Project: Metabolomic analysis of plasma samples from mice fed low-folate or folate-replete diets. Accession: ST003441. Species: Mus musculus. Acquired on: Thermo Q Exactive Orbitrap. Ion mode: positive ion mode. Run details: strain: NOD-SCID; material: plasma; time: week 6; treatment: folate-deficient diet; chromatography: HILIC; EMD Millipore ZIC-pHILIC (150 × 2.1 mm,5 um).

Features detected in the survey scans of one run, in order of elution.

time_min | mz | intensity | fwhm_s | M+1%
17.63 | 212.087 | 2.9e5 | 52 | -
17.63 | 115.075 | 5.7e4 | 15 | -
17.65 | 125.071 | 6.0e5 | 314 | -
17.65 | 212.014 | 1.2e5 | 103 | -
17.65 | 297.960 | 8.6e4 | 75 | -
17.65 | 422.868 | 7.2e4 | 40 | -
17.65 | 120.024 | 6.1e4 | 10 | -
17.67 | 202.922 | 2.3e5 | 50 | -
17.67 | 186.944 | 2.0e5 | 42 | -
17.69 | 143.040 | 1.7e5 | 175 | -
17.69 | 296.926 | 1.2e5 | 49 | -
17.69 | 164.930 | 1.1e5 | 69 | -
17.69 | 266.914 | 7.5e4 | 41 | -
17.69 | 186.912 | 7.2e4 | 29 | -
17.69 | 218.949 | 7.0e4 | 12 | -
17.69 | 213.123 | 6.3e4 | 13 | -
17.71 | 268.893 | 1.4e5 | 17 | -
17.71 | 202.934 | 9.9e4 | 15 | -
17.73 | 290.884 | 1.8e5 | 10 | -
17.73 | 250.891 | 1.7e5 | 11 | -
17.73 | 292.908 | 1.1e5 | 8 | -
17.73 | 226.937 | 1.0e5 | 33 | -
17.73 | 308.885 | 9.7e4 | 11 | -
17.73 | 212.176 | 9.6e4 | 12 | -
17.73 | 226.904 | 8.0e4 | 6 | -
17.73 | 358.880 | 7.8e4 | 6 | -
17.73 | 374.857 | 6.6e4 | 7 | -
17.73 | 128.082 | 6.1e4 | 13 | -
17.75 | 356.855 | 9.6e4 | 7 | -
17.81 | 405.199 | 3.4e5 | 145 | 23
17.83 | 146.165 | 7.3e4 | 23 | -
17.85 | 228.007 | 1.1e5 | 12 | -
17.85 | 136.062 | 9.4e4 | 208 | -
17.89 | 678.767 | 2.8e5 | 27 | -
17.89 | 152.128 | 2.8e5 | 515 | -
17.89 | 888.740 | 1.2e5 | 16 | -
17.89 | 897.757 | 1.1e5 | 7 | -
17.89 | 84.044 | 8.9e4 | 255 | -
17.91 | 256.059 | 3.6e5 | 24 | -
17.91 | 954.680 | 2.8e5 | 17 | -
17.91 | 103.955 | 1.5e5 | 286 | -
17.91 | 917.766 | 1.5e5 | 13 | -
17.91 | 441.297 | 1.4e5 | 6 | -
17.91 | 199.181 | 1.3e5 | 317 | -
17.91 | 171.138 | 1.1e5 | 160 | -
17.91 | 208.002 | 6.8e4 | 6 | -
17.92 | 362.023 | 1.9e5 | 21 | -
17.92 | 136.022 | 1.6e5 | 465 | -
17.92 | 74.060 | 1.1e5 | 232 | -
17.92 | 109.076 | 8.0e4 | 49 | -
17.94 | 939.748 | 2.7e5 | 9 | -
17.94 | 771.781 | 2.4e5 | 13 | -
17.94 | 941.718 | 1.8e5 | 17 | -
17.94 | 769.809 | 1.5e5 | 26 | -
17.94 | 158.087 | 1.5e5 | 20 | -
17.94 | 740.783 | 1.5e5 | 23 | -
17.94 | 559.855 | 1.3e5 | 9 | -
17.94 | 175.090 | 8.9e4 | 68 | -
17.96 | 128.946 | 6.2e5 | 12 | -
17.96 | 447.849 | 4.0e5 | 16 | -
17.96 | 128.944 | 3.9e5 | 14 | -
17.96 | 826.737 | 3.6e5 | 16 | -
17.96 | 950.737 | 3.6e5 | 8 | -
17.96 | 601.847 | 3.1e5 | 9 | -
17.96 | 274.925 | 2.5e5 | 8 | -
17.96 | 802.782 | 2.4e5 | 20 | -
17.96 | 780.800 | 2.1e5 | 22 | -
17.96 | 687.800 | 1.9e5 | 24 | -
17.96 | 729.792 | 1.9e5 | 24 | -
17.96 | 214.028 | 1.7e5 | 19 | -
17.96 | 793.764 | 1.7e5 | 20 | -
17.96 | 822.738 | 1.1e5 | 10 | -
17.98 | 548.865 | 6.8e5 | 14 | -
17.98 | 380.899 | 5.5e5 | 16 | -
17.98 | 466.841 | 4.9e5 | 14 | -
17.98 | 519.838 | 4.3e5 | 13 | -
17.98 | 413.859 | 3.7e5 | 13 | -
17.98 | 603.820 | 3.2e5 | 14 | -
17.98 | 192.168 | 3.2e5 | 520 | -
17.98 | 844.772 | 3.0e5 | 10 | -
17.98 | 612.837 | 3.0e5 | 13 | -
17.98 | 477.846 | 2.8e5 | 17 | -
17.98 | 990.755 | 2.6e5 | 16 | -
17.98 | 665.819 | 2.6e5 | 20 | -
17.98 | 855.763 | 2.6e5 | 14 | -
17.98 | 727.819 | 2.4e5 | 13 | -
17.98 | 448.850 | 2.3e5 | 14 | -
17.98 | 656.801 | 2.2e5 | 21 | -
17.98 | 528.856 | 1.6e5 | 10 | -
17.98 | 864.781 | 1.6e5 | 20 | -
17.98 | 685.827 | 1.5e5 | 15 | -
17.98 | 811.801 | 1.4e5 | 23 | -
17.98 | 976.665 | 1.3e5 | 21 | -
17.98 | 275.032 | 1.1e5 | 12 | -
18.00 | 632.846 | 7.2e5 | 13 | -
18.00 | 212.936 | 7.1e5 | 15 | -
18.00 | 398.884 | 6.4e5 | 14 | -
18.00 | 252.025 | 5.9e5 | 22 | -
18.00 | 698.764 | 5.8e5 | 14 | -
18.00 | 716.828 | 5.5e5 | 13 | -
18.00 | 804.756 | 5.2e5 | 12 | -
18.00 | 782.773 | 4.8e5 | 13 | -
18.00 | 296.051 | 4.7e5 | 24 | -
18.00 | 581.838 | 4.5e5 | 8 | -
18.00 | 526.883 | 4.4e5 | 13 | -
18.00 | 760.791 | 4.2e5 | 16 | -
18.00 | 707.810 | 3.2e5 | 13 | -
18.00 | 634.819 | 3.2e5 | 20 | -
18.00 | 866.756 | 3.1e5 | 10 | -
18.00 | 875.773 | 2.6e5 | 21 | -
18.00 | 583.810 | 2.6e5 | 12 | -
18.00 | 645.810 | 2.5e5 | 12 | -
18.00 | 833.785 | 2.5e5 | 12 | -
18.00 | 749.799 | 2.2e5 | 13 | -
18.00 | 84.963 | 2.1e5 | 10 | -
18.00 | 286.928 | 1.9e5 | 10 | -
18.00 | 643.837 | 1.8e5 | 20 | -
18.00 | 932.703 | 1.6e5 | 20 | -
18.00 | 762.764 | 1.6e5 | 22 | -
18.00 | 360.877 | 1.3e5 | 6 | -
18.02 | 698.791 | 7.1e5 | 13 | -
18.02 | 738.810 | 6.3e5 | 16 | -
18.02 | 541.819 | 4.8e5 | 20 | -
18.02 | 435.855 | 4.4e5 | 15 | -
18.02 | 822.792 | 4.1e5 | 16 | -
18.02 | 742.756 | 3.4e5 | 16 | -
18.02 | 711.755 | 3.4e5 | 27 | -
18.02 | 466.856 | 3.3e5 | 13 | -
18.02 | 539.847 | 3.2e5 | 16 | -
18.02 | 870.700 | 3.0e5 | 19 | -
18.02 | 497.855 | 3.0e5 | 14 | -
18.02 | 800.809 | 2.9e5 | 14 | -
18.02 | 731.751 | 2.7e5 | 15 | -
18.02 | 572.805 | 2.5e5 | 19 | -
18.02 | 791.792 | 2.5e5 | 19 | -
18.02 | 848.717 | 2.2e5 | 14 | -
18.02 | 817.718 | 2.2e5 | 13 | -
18.02 | 667.792 | 2.2e5 | 13 | -
18.02 | 948.763 | 2.1e5 | 21 | -
18.02 | 813.773 | 2.1e5 | 20 | -
18.02 | 464.856 | 1.9e5 | 15 | -
18.02 | 837.718 | 1.7e5 | 23 | -
18.02 | 610.864 | 1.7e5 | 10 | -
18.02 | 317.997 | 1.6e5 | 22 | -
18.02 | 447.347 | 1.5e5 | 34 | -
18.02 | 959.755 | 1.5e5 | 21 | -
18.02 | 937.775 | 1.4e5 | 6 | -
18.02 | 700.764 | 1.2e5 | 19 | -
18.04 | 720.774 | 6.0e5 | 14 | -
18.04 | 171.099 | 5.3e5 | 17 | -
18.04 | 499.828 | 4.9e5 | 17 | -
18.04 | 605.792 | 4.8e5 | 26 | -
18.04 | 906.775 | 4.8e5 | 10 | -
18.04 | 561.828 | 4.6e5 | 13 | -
18.04 | 625.786 | 4.5e5 | 20 | -
18.04 | 179.065 | 4.3e5 | 19 | -
18.04 | 550.838 | 3.8e5 | 12 | -
18.04 | 393.864 | 3.7e5 | 15 | -
18.04 | 623.828 | 3.3e5 | 20 | -
18.04 | 784.734 | 2.7e5 | 22 | -
18.04 | 131.107 | 2.1e5 | 503 | -
18.04 | 180.964 | 2.0e5 | 26 | -
18.04 | 128.970 | 1.8e5 | 9 | -
18.04 | 709.782 | 1.8e5 | 23 | -
18.04 | 689.773 | 1.2e5 | 10 | -
18.04 | 318.909 | 9.5e4 | 6 | -
18.04 | 248.931 | 9.3e4 | 12 | -
18.04 | 136.076 | 8.5e4 | 68 | -
18.06 | 213.109 | 4.1e5 | 19 | -
18.06 | 886.764 | 2.5e5 | 13 | -
18.06 | 884.792 | 2.5e5 | 15 | -
18.06 | 128.963 | 2.4e5 | 19 | -
18.06 | 696.818 | 2.2e5 | 22 | -
18.06 | 835.753 | 2.0e5 | 9 | -
18.06 | 853.791 | 1.5e5 | 14 | -
18.06 | 319.903 | 1.5e5 | 14 | -
18.06 | 526.831 | 1.4e5 | 13 | -
18.06 | 290.269 | 1.3e5 | 265 | -
18.06 | 694.846 | 1.3e5 | 8 | -
18.06 | 274.790 | 1.3e5 | 13 | -
18.06 | 316.920 | 9.3e4 | 7 | -
18.08 | 128.937 | 2.1e5 | 20 | -
18.08 | 140.972 | 1.7e5 | 30 | -
18.08 | 169.980 | 1.6e5 | 15 | -
18.08 | 100.076 | 1.6e5 | 81 | -
18.08 | 165.113 | 1.4e5 | 261 | -
18.08 | 128.966 | 1.2e5 | 13 | -
18.08 | 970.742 | 1.2e5 | 10 | -
18.08 | 910.720 | 1.2e5 | 7 | -
18.08 | 130.159 | 9.6e4 | 119 | -
18.10 | 928.755 | 2.7e5 | 23 | -
18.10 | 718.801 | 2.4e5 | 26 | -
18.10 | 519.823 | 1.2e5 | 8 | -
18.12 | 968.775 | 3.1e5 | 15 | -
18.12 | 203.223 | 2.5e5 | 177 | -
18.12 | 173.154 | 1.4e5 | 115 | -
18.12 | 128.971 | 1.2e5 | 9 | -
18.12 | 895.781 | 1.1e5 | 12 | -
18.14 | 128.916 | 3.4e5 | 8 | -
18.14 | 253.059 | 1.6e5 | 24 | -
18.14 | 413.265 | 1.6e5 | 27 | -
18.14 | 817.719 | 1.5e5 | 5 | -
18.16 | 194.115 | 3.6e5 | 34 | -
18.16 | 261.121 | 7.3e4 | 17 | -
18.18 | 124.087 | 6.4e5 | 110 | -
18.18 | 316.188 | 9.5e4 | 11 | -
18.18 | 236.081 | 7.5e4 | 7 | -
18.20 | 74.068 | 5.8e4 | 30 | -
18.21 | 250.178 | 1.2e5 | 43 | -
18.21 | 172.153 | 9.9e4 | 373 | -
18.21 | 178.123 | 5.7e4 | 29 | -
18.23 | 189.113 | 1.0e5 | 110 | -
18.23 | 140.118 | 7.1e4 | 28 | -
18.23 | 80.049 | 6.0e4 | 110 | -
18.25 | 438.858 | 8.7e4 | 8 | -
18.25 | 670.782 | 7.7e4 | 6 | -
18.25 | 544.823 | 7.0e4 | 6 | -
18.25 | 469.861 | 6.2e4 | 13 | -
18.27 | 491.841 | 7.4e4 | 8 | -
18.29 | 470.865 | 3.0e5 | 13 | -
18.29 | 576.829 | 1.3e5 | 11 | -
18.29 | 408.890 | 1.2e5 | 8 | -
18.29 | 748.763 | 1.1e5 | 8 | -
18.29 | 620.818 | 1.0e5 | 8 | -
18.29 | 492.872 | 8.8e4 | 12 | -
18.31 | 430.872 | 4.2e5 | 13 | -
18.31 | 228.007 | 2.7e5 | 22 | -
18.31 | 642.800 | 1.7e5 | 12 | -
18.31 | 598.837 | 8.2e4 | 6 | -
18.31 | 576.854 | 7.2e4 | 6 | -
18.31 | 189.148 | 6.1e4 | 110 | -
18.31 | 514.855 | 5.9e4 | 8 | -
18.33 | 364.900 | 6.0e5 | 12 | -
18.33 | 192.965 | 2.9e5 | 14 | -
18.33 | 536.837 | 2.7e5 | 12 | -
18.33 | 520.863 | 1.8e5 | 9 | -
18.33 | 152.972 | 1.5e5 | 18 | -
18.33 | 626.827 | 1.1e5 | 10 | -
18.33 | 323.907 | 8.5e4 | 13 | -
18.33 | 218.944 | 8.0e4 | 10 | -
18.33 | 560.855 | 7.8e4 | 9 | -
18.33 | 810.764 | 6.5e4 | 7 | -
18.36 | 348.927 | 2.6e5 | 11 | -
18.36 | 454.891 | 1.7e5 | 10 | -
18.36 | 182.949 | 7.6e4 | 39 | -
18.36 | 111.979 | 6.5e4 | 15 | -
18.36 | 272.033 | 6.3e4 | 11 | -
18.36 | 610.852 | 5.8e4 | 7 | -
18.38 | 242.963 | 3.8e5 | 11 | -
18.38 | 308.934 | 2.5e5 | 10 | -
18.38 | 414.898 | 2.3e5 | 12 | -
18.38 | 332.953 | 1.0e5 | 11 | -
18.38 | 257.935 | 9.6e4 | 12 | -
18.38 | 438.917 | 9.3e4 | 7 | -
18.38 | 504.889 | 9.3e4 | 9 | -
18.38 | 241.962 | 6.4e4 | 10 | -
18.38 | 266.981 | 6.2e4 | 9 | -
18.40 | 226.989 | 1.1e5 | 10 | -
18.42 | 398.924 | 1.0e5 | 10 | -
18.42 | 282.955 | 8.8e4 | 13 | -
18.42 | 97.006 | 8.7e4 | 11 | -
18.42 | 266.151 | 6.4e4 | 28 | -
18.44 | 462.820 | 2.0e5 | 29 | -
18.44 | 298.929 | 7.8e4 | 18 | -
18.44 | 253.052 | 7.1e4 | 30 | -
18.44 | 674.747 | 6.1e4 | 13 | -
18.44 | 363.900 | 6.0e4 | 11 | -
18.44 | 273.909 | 5.8e4 | 18 | -
18.46 | 146.926 | 3.0e5 | 33 | -
18.46 | 212.087 | 1.6e5 | 23 | -
18.46 | 210.089 | 1.1e5 | 24 | -
18.46 | 141.110 | 6.5e4 | 12 | -
18.48 | 78.956 | 3.2e5 | 21 | -
18.48 | 396.848 | 2.5e5 | 33 | -
18.48 | 568.784 | 1.1e5 | 19 | -
18.48 | 518.787 | 1.1e5 | 21 | -
18.48 | 584.758 | 1.1e5 | 17 | -
18.48 | 259.130 | 9.5e4 | 26 | -
18.48 | 332.162 | 7.8e4 | 36 | -
18.48 | 292.882 | 7.5e4 | 23 | -
18.50 | 290.884 | 5.5e5 | 36 | -
18.50 | 356.856 | 3.6e5 | 30 | -
18.50 | 218.103 | 2.9e5 | 22 | -
18.50 | 224.912 | 1.4e5 | 22 | -
18.50 | 358.854 | 7.7e4 | 16 | -
18.52 | 421.173 | 3.4e5 | 43 | -
18.52 | 412.822 | 2.3e5 | 24 | -
18.52 | 478.794 | 2.1e5 | 22 | -
18.52 | 502.813 | 1.4e5 | 19 | -
18.52 | 374.827 | 9.5e4 | 17 | -
18.52 | 457.271 | 8.6e4 | 35 | -
18.52 | 289.883 | 7.5e4 | 13 | -
18.52 | 277.095 | 6.9e4 | 35 | -
18.52 | 706.695 | 6.4e4 | 12 | -
18.52 | 624.749 | 5.8e4 | 9 | -
18.52 | 414.820 | 5.8e4 | 16 | -
18.54 | 494.768 | 1.7e5 | 17 | -
18.54 | 96.928 | 1.1e5 | 13 | -
18.54 | 288.007 | 7.7e4 | 19 | -
18.54 | 690.721 | 6.6e4 | 10 | -
18.54 | 550.735 | 5.7e4 | 16 | -
18.56 | 94.930 | 7.3e5 | 16 | -
18.56 | 198.923 | 4.5e5 | 17 | -
18.56 | 178.873 | 3.2e5 | 15 | -
18.56 | 232.040 | 9.2e4 | 21 | -
18.56 | 534.761 | 8.7e4 | 16 | -
18.56 | 308.856 | 7.9e4 | 24 | -
18.56 | 390.801 | 7.8e4 | 13 | -
18.56 | 526.716 | 6.3e4 | 11 | -
18.56 | 520.785 | 6.1e4 | 10 | -
18.58 | 372.829 | 3.2e5 | 24 | -
18.58 | 388.803 | 2.5e5 | 17 | -
18.58 | 298.813 | 1.6e5 | 12 | -
18.58 | 338.806 | 1.6e5 | 15 | -
18.58 | 404.777 | 1.3e5 | 15 | -
18.58 | 510.742 | 1.1e5 | 15 | -
18.58 | 444.770 | 1.0e5 | 15 | -
18.58 | 138.919 | 9.9e4 | 26 | -
18.58 | 600.732 | 8.1e4 | 16 | -
18.58 | 284.837 | 7.2e4 | 16 | -
18.58 | 229.120 | 6.2e4 | 22 | -
18.60 | 184.920 | 1.9e5 | 43 | -
18.60 | 428.796 | 1.7e5 | 17 | -
18.60 | 199.181 | 1.2e5 | 115 | -
18.62 | 322.832 | 3.2e5 | 18 | -
18.62 | 216.868 | 8.3e4 | 15 | -
18.62 | 616.705 | 7.2e4 | 12 | -
18.64 | 282.839 | 3.5e5 | 18 | -
18.64 | 200.894 | 1.7e5 | 22 | -
18.64 | 429.239 | 9.8e4 | 33 | -
18.64 | 324.830 | 8.6e4 | 15 | -
18.64 | 422.176 | 6.9e4 | 46 | -
18.66 | 306.858 | 4.8e5 | 23 | -
18.68 | 266.865 | 4.5e5 | 24 | -
18.68 | 268.864 | 7.2e4 | 27 | -
18.70 | 158.154 | 2.0e5 | 281 | -
18.70 | 250.037 | 6.5e4 | 22 | -
18.70 | 207.124 | 6.5e4 | 57 | -
18.72 | 213.123 | 5.7e4 | 69 | -
18.74 | 350.847 | 5.9e4 | 21 | -
18.76 | 250.891 | 4.4e5 | 27 | -
18.76 | 461.138 | 7.2e4 | 90 | -
18.78 | 162.076 | 7.7e4 | 108 | -
18.84 | 212.081 | 8.7e4 | 43 | -
18.84 | 87.044 | 6.5e4 | 43 | -
18.84 | 284.867 | 6.0e4 | 30 | -
18.86 | 213.094 | 1.7e5 | 41 | -
18.88 | 138.055 | 9.1e4 | 108 | -
18.90 | 125.090 | 6.0e4 | 32 | -
18.94 | 111.055 | 1.5e5 | 232 | -
18.94 | 123.055 | 1.4e5 | 322 | -
18.94 | 212.179 | 1.0e5 | 40 | -
18.94 | 362.898 | 5.8e4 | 13 | -
18.96 | 234.918 | 4.7e5 | 56 | -
18.96 | 212.084 | 2.6e5 | 52 | -
18.96 | 202.180 | 2.1e5 | 291 | -
18.96 | 116.071 | 1.4e5 | 115 | -
18.96 | 209.069 | 1.2e5 | 83 | -
18.96 | 205.086 | 1.1e5 | 114 | -
18.96 | 673.228 | 9.8e4 | 110 | -
18.96 | 145.985 | 8.8e4 | 113 | -
18.96 | 190.050 | 8.6e4 | 109 | -
18.96 | 248.170 | 8.0e4 | 106 | -
18.96 | 249.185 | 7.0e4 | 91 | -
18.96 | 151.096 | 6.8e4 | 103 | -
18.96 | 161.096 | 6.3e4 | 97 | -
18.96 | 150.121 | 6.0e4 | 19 | -
18.98 | 313.175 | 1.1e5 | 94 | -
18.98 | 195.123 | 6.3e4 | 103 | -
19.00 | 144.066 | 9.1e4 | 108 | -
19.00 | 181.939 | 8.5e4 | 36 | -
19.00 | 218.896 | 8.2e4 | 55 | -
19.02 | 277.199 | 7.8e4 | 86 | -
19.04 | 400.243 | 1.4e5 | 108 | -
19.04 | 212.081 | 1.1e5 | 18 | -
19.04 | 212.112 | 7.3e4 | 26 | -
19.06 | 90.091 | 3.3e5 | 293 | -
19.06 | 163.133 | 1.0e5 | 119 | -
19.06 | 331.002 | 8.4e4 | 109 | -
19.06 | 163.075 | 7.8e4 | 108 | -
19.06 | 136.062 | 7.8e4 | 110 | -
19.06 | 251.048 | 6.2e4 | 57 | -
19.06 | 115.075 | 5.7e4 | 78 | -
19.08 | 199.169 | 8.3e4 | 110 | -
19.08 | 219.195 | 7.1e4 | 109 | -
19.13 | 460.822 | 6.9e4 | 24 | -
19.15 | 139.050 | 1.1e5 | 88 | -
19.17 | 168.138 | 1.8e5 | 109 | -
19.17 | 226.936 | 7.5e4 | 75 | -
19.17 | 266.914 | 5.9e4 | 58 | -
19.21 | 212.033 | 1.7e5 | 72 | -
19.21 | 244.933 | 7.3e4 | 64 | -
19.23 | 123.964 | 1.2e5 | 264 | -
19.23 | 252.025 | 7.1e4 | 70 | -
19.27 | 202.934 | 6.1e4 | 68 | -
19.29 | 155.107 | 2.6e5 | 119 | -
19.29 | 162.929 | 1.2e5 | 69 | -
19.29 | 268.893 | 9.7e4 | 74 | -
19.29 | 208.191 | 9.0e4 | 113 | -
19.29 | 156.138 | 7.6e4 | 110 | -
